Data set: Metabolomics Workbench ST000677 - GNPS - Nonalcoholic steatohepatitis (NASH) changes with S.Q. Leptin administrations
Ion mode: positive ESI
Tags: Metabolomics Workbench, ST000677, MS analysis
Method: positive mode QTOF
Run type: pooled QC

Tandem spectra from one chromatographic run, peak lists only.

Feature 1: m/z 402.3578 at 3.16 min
Product m/z|int
95.0828|1
98.0983|2
111.1112|1
123.1130|2
149.0199|4
156.1336|5
174.1502|14
269.2486|19
301.1123|2
301.1312|3
301.1415|2
313.3039|3
341.0924|4
342.0889|2
361.1827|2
367.3185|4
384.2552|3
384.3293|4
385.2976|7
385.3234|4
385.3455|4
402.3595|100

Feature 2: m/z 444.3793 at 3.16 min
Product m/z|int
100.1103|5
185.1192|6
309.2107|18
310.2141|48
323.2241|38
324.2285|100
342.2317|8
381.3791|4
381.3891|5
384.2499|30
384.2786|16
409.3698|13
427.3783|19
444.3762|12

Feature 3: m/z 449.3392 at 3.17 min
Product m/z|int
59.0626|17
104.9910|6
243.0147|7
307.2574|4
315.2271|8
367.2811|100
389.2631|31

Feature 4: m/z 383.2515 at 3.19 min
Product m/z|int
301.1413|10
323.2242|100
383.2549|65

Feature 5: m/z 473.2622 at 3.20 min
Product m/z|int
59.0626|11
129.0435|1
220.1709|1
378.9234|3
413.2546|4
413.2764|2
413.2937|2
420.3925|2
432.2456|1
473.2651|100

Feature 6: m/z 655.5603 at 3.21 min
Product m/z|int
59.0618|7
526.1846|5
581.2219|4
582.2502|32
638.3107|100
655.5559|76

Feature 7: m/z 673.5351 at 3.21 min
Product m/z|int
329.2433|100
367.2820|18
389.2610|5
673.5370|67

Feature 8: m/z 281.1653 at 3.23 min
Product m/z|int
121.0306|4
149.0220|59
150.0253|96
151.0283|100
206.0901|8
207.0941|19
281.1653|35

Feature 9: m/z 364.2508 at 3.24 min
Product m/z|int
123.1130|4
253.2510|8
254.2533|6
255.2614|15
273.2712|7
323.2254|72
327.2878|9
328.2881|10
329.2961|100
347.3069|62

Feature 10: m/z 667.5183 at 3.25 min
Product m/z|int
309.2089|16
323.2272|11
327.2254|1
365.2373|1
383.2450|4
607.5060|7
649.4942|1
667.5179|100

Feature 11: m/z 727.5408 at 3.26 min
Product m/z|int
309.2097|11
323.2252|5
383.2483|6
443.2652|17
607.4977|6
667.5184|100
727.5441|10

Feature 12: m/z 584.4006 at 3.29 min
Product m/z|int
86.0976|3
104.1060|7
157.0990|3
297.1262|5
439.1869|3
521.4568|12
525.3340|41
531.4455|5
543.3763|3
549.4568|14
567.4404|3
567.4841|3
584.4017|100

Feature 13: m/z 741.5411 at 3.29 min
Product m/z|int
184.0718|9
324.2101|24
397.1892|13
397.2834|54
659.2953|100
667.4929|52
681.2704|18
681.5228|35
681.5486|35

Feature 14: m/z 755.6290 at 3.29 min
Product m/z|int
59.0612|6
329.2370|42
329.2533|7
411.2274|11
411.2505|100
471.2681|8
695.4584|24
695.5052|29
695.5342|53
755.6281|85

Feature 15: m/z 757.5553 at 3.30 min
Product m/z|int
367.2879|7
413.2654|100
697.3910|4
757.5504|46

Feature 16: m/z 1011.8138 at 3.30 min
Product m/z|int
635.4907|2
667.5228|55
727.5327|15
727.5759|6
951.6975|3
951.7283|11
1011.8017|100

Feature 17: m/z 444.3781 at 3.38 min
Product m/z|int
59.0625|31
185.1155|1
323.2244|3
324.2296|12
363.2939|1
363.3559|2
381.3743|4
384.2513|4
409.3710|5
427.2460|2
427.3774|6
444.3801|100

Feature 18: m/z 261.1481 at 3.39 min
Product m/z|int
54.9859|6
98.9733|100
99.9778|21
105.0706|8
140.0008|38
140.9599|11
141.0029|6
141.0219|5
141.0391|7
142.0420|7
158.9967|43
159.0271|14
160.0046|7
160.0381|19
175.1103|8
200.0512|5
201.0662|17
220.0600|5
220.0940|17
261.1490|8

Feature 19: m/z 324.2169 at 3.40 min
Product m/z|int
149.0234|52
205.0837|18
205.0964|3
205.1033|3
279.0908|6
279.1597|53
289.1925|3
307.2277|3
324.2158|100

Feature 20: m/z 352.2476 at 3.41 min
Product m/z|int
59.0661|4
74.0977|100
279.0962|4
317.1983|9
352.2452|69

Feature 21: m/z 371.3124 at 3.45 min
Product m/z|int
57.0741|6
59.0635|59
71.0902|7
83.0563|10
88.1121|25
111.0408|44
129.0539|43
129.0714|12
147.0632|10
166.9520|17
259.1877|26
268.2639|31
268.9794|100
311.0280|19
371.3094|53

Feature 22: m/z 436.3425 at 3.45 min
Product m/z|int
113.1334|3
149.0222|45
261.0433|3
279.1518|4
377.1232|4
391.2849|61
419.2426|3
419.3741|4
436.3430|100

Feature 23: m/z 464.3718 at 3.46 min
Product m/z|int
74.0979|55
178.0974|6
207.0344|4
411.3202|4
429.0966|2
446.3709|6
447.0909|4
447.1222|3
447.2670|4
464.3778|100

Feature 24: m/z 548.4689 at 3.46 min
Product m/z|int
95.0808|6
119.0856|45
133.0652|7
157.1199|6
233.1870|5
251.1989|30
263.1255|6
279.2321|22
307.1182|7
397.1983|28
397.2142|5
411.1747|7
411.2071|5
421.3245|4
513.4362|9
531.2601|36
531.2811|100
531.4246|18
531.4490|54

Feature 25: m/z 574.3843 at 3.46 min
Product m/z|int
149.0211|37
205.0875|29
277.2217|8
279.1582|100
279.2318|8
296.1928|5
437.3426|6
515.3029|21
539.4515|9
557.4568|29
574.3824|58

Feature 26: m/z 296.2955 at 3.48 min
Product m/z|int
149.0226|100
205.0859|20
279.1584|24
296.2961|10

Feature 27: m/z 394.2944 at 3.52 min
Product m/z|int
57.0712|6
71.0869|6
88.1178|8
116.1398|3
133.0799|4
149.0215|49
149.0378|6
150.0245|42
151.0278|49
152.0320|41
169.0367|14
282.1514|11
377.3044|7
377.3230|26
394.2960|100

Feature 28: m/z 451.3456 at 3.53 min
Product m/z|int
59.0628|25
60.0618|4
60.0835|5
168.0399|1
173.0848|3
301.1277|2
416.3424|1
416.3607|5
419.3068|1
419.3631|2
434.3868|5
451.3469|100

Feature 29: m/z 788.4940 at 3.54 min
Product m/z|int
59.0626|7
184.0718|11
397.2896|8
770.5237|3
788.4941|100

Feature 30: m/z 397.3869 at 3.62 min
Product m/z|int
59.0616|27
88.1143|7
119.0238|13
119.0820|13
119.0910|7
149.0147|6
154.0355|5
155.0290|8
155.0385|8
163.1411|4
169.1003|4
173.0357|5
173.0437|14
256.9698|11
285.1667|51
336.9937|12
337.2438|26
365.3046|18
365.3344|5
379.3486|6
380.1696|4
397.3839|100

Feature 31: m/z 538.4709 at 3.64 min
Product m/z|int
119.0836|49
177.0906|77
235.1619|16
253.1819|44
283.0438|22
327.2226|13
385.2769|26
387.2549|100
387.2708|26
462.2639|25
467.3790|19
480.2591|96
480.2932|16
503.4088|52
503.4322|13
520.4291|20
521.3200|53
521.3337|70
521.4041|40
521.4343|56
521.4610|29
521.5263|13

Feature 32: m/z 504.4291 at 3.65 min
Product m/z|int
59.0625|4
149.0221|5
165.0919|5
313.2761|4
391.2830|9
428.3636|100
446.3774|51
469.3515|12
504.4232|61

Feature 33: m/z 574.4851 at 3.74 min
Product m/z|int
149.0223|46
205.0841|39
277.2133|11
279.1582|100
279.2332|11
473.3620|7
521.4340|8
539.4526|8
557.4559|75

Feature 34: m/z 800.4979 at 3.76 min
Product m/z|int
59.0620|3
149.0223|4
150.0261|3
151.0249|1
167.0283|1
167.0338|1
184.0735|4
281.1614|1
391.2860|15
392.2831|18
393.2906|11
409.3354|2
410.3269|1
696.2964|1
737.1824|1
764.5379|1
765.4689|1
782.3345|1
782.5368|3
782.5701|3
782.6052|1
800.4968|100

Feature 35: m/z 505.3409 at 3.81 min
Product m/z|int
59.0619|53
115.0848|25
133.0612|33
133.0702|24
133.0845|23
149.0192|33
149.0268|28
168.0386|30
193.0474|27
338.1996|30
338.2336|37
391.2825|45
392.2859|61
423.3096|47
429.3552|20
446.3806|21
447.3806|100
469.3939|49
487.3157|50
487.3749|50
487.4465|36
496.8774|29

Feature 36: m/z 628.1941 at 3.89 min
Product m/z|int
207.0327|5
223.0633|21
266.9991|16
281.0511|16
297.0840|7
341.0186|16
355.0707|79
371.1020|100
429.0894|13
445.1205|27
593.1583|8
611.1671|6
628.1953|79

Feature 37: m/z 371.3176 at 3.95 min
Product m/z|int
57.0721|6
59.0628|67
71.0825|4
73.0479|8
101.0608|15
111.0437|21
129.0548|69
147.0626|26
166.9508|16
241.1797|22
245.1616|6
259.1853|20
259.1987|13
266.9831|13
267.0032|19
268.2645|21
268.9782|93
281.0741|19
354.3465|44
355.0576|9
355.0753|45
371.3203|100

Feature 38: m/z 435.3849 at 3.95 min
Product m/z|int
59.0681|2
157.0854|2
229.0039|3
261.0357|2
291.2748|2
301.1231|2
319.2713|2
333.2744|4
417.3680|36
418.1680|4
435.3823|100

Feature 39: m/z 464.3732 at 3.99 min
Product m/z|int
74.0977|55
343.0059|2
429.3714|7
447.1235|2
447.3609|3
464.3733|100

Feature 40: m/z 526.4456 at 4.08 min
Product m/z|int
88.1135|42
149.0217|2
184.0751|5
186.0733|2
326.9706|3
406.2397|3
413.2589|12
413.2847|5
415.0289|5
417.0265|3
431.3936|2
473.4427|12
477.4148|3
491.4414|11
491.4741|3
508.4247|4
508.4386|4
509.2086|9
509.3379|4
509.3945|7
509.4300|4
526.4436|100

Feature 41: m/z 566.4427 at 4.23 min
Product m/z|int
88.1131|8
369.3513|100
548.3798|11

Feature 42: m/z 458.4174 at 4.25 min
Product m/z|int
59.0621|4
88.1127|95
283.2675|7
315.1818|4
324.2173|8
349.3094|5
377.3012|7
395.3827|9
397.2857|8
398.2920|22
398.3073|11
398.3191|7
405.3625|7
409.3701|7
417.2798|10
423.3062|9
423.3909|8
440.3478|7
440.3762|4
441.3131|20
441.3731|20
458.4146|100

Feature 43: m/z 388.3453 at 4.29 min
Product m/z|int
101.0597|7
111.0435|13
129.0538|45
147.0651|15
241.1792|13
259.1909|22
371.2316|10
371.3149|100

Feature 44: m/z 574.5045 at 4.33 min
Product m/z|int
149.0232|41
205.0854|35
279.1580|100
419.4242|21
437.4345|55
465.4308|31
521.4513|11
539.4600|24
557.4706|80

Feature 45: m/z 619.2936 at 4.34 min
Product m/z|int
117.0099|2
305.0959|1
417.2161|1
463.1841|1
533.2222|1
556.9233|1
563.2343|4
589.2827|13
589.3276|1
617.3104|1
619.2957|100

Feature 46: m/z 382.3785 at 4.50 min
Product m/z|int
59.0622|37
88.1093|7
102.1273|21
103.0885|5
103.1322|14
104.0695|3
149.0209|11
150.0256|2
252.1896|3
280.1715|2
301.1396|8
321.9673|4
324.3209|4
347.2894|3
347.3341|6
365.3001|3
365.3428|21
382.3790|100

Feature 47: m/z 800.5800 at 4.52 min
Product m/z|int
184.0726|15
782.5673|100
800.5717|70

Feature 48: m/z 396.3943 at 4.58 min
Product m/z|int
59.0620|100
338.3363|10
379.3092|4
379.3621|5
396.3979|79

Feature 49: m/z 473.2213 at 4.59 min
Product m/z|int
147.0198|11
165.0305|5
229.0009|5
305.0323|5
361.0959|12
417.1583|100
473.2211|47

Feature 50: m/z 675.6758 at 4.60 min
Product m/z|int
184.0720|37
185.0761|12
186.0773|6
321.3149|11
338.3410|100
675.6771|46

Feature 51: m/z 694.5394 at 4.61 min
Product m/z|int
579.5330|100
694.5319|26

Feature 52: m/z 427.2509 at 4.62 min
Product m/z|int
105.0334|1
164.9844|8
179.0025|16
180.9722|2
194.9907|2
194.9993|1
247.0648|12
260.2524|1
261.0794|6
262.9850|2
329.1418|3
369.2071|1
410.4104|9
427.2532|100

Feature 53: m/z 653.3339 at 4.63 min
Product m/z|int
263.1292|3
413.2491|2
447.1792|12
653.3398|100

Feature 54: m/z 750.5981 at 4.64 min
Product m/z|int
413.2667|100
750.5880|47

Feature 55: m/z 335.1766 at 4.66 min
Product m/z|int
57.0746|5
59.0663|3
149.0248|17
157.1011|6
213.1635|6
223.0478|7
243.1684|2
243.1820|10
256.9652|5
269.1940|7
271.2055|42
277.1319|8
279.1120|19
281.1224|4
281.1425|2
283.1375|4
291.1590|8
300.1844|4
300.2150|6
335.1746|100

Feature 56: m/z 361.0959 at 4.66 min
Product m/z|int
91.0567|2
147.0181|3
159.0772|17
163.0770|7
164.0767|5
215.1480|4
223.0521|33
225.0653|10
229.0017|3
240.9767|3
240.9893|3
249.0707|3
257.0070|3
275.0127|3
279.1075|13
301.1373|41
305.0336|16
305.0563|6
305.1320|6
343.0798|3
343.0968|5
361.0959|100

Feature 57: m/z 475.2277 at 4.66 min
Product m/z|int
147.0195|6
363.1054|4
417.1626|9
418.1635|30
419.1649|100
475.2294|56

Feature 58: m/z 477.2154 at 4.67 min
Product m/z|int
215.1441|8
223.0518|13
271.2066|16
279.1142|23
305.0346|13
335.1757|48
361.0967|35
417.1589|100
477.2112|8

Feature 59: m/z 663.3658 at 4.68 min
Product m/z|int
224.0533|2
273.1189|1
509.1909|16
560.9300|5
566.2475|2
602.9968|5
605.2899|3
617.1571|3
621.3000|5
621.3296|3
622.2975|5
622.3309|4
641.2319|1
643.2797|7
643.2991|3
646.3278|1
663.3695|100

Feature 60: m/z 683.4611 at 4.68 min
Product m/z|int
510.1884|9
511.1903|17
566.2506|5
567.2537|14
621.3087|4
622.3141|19
623.3165|100
683.4646|11
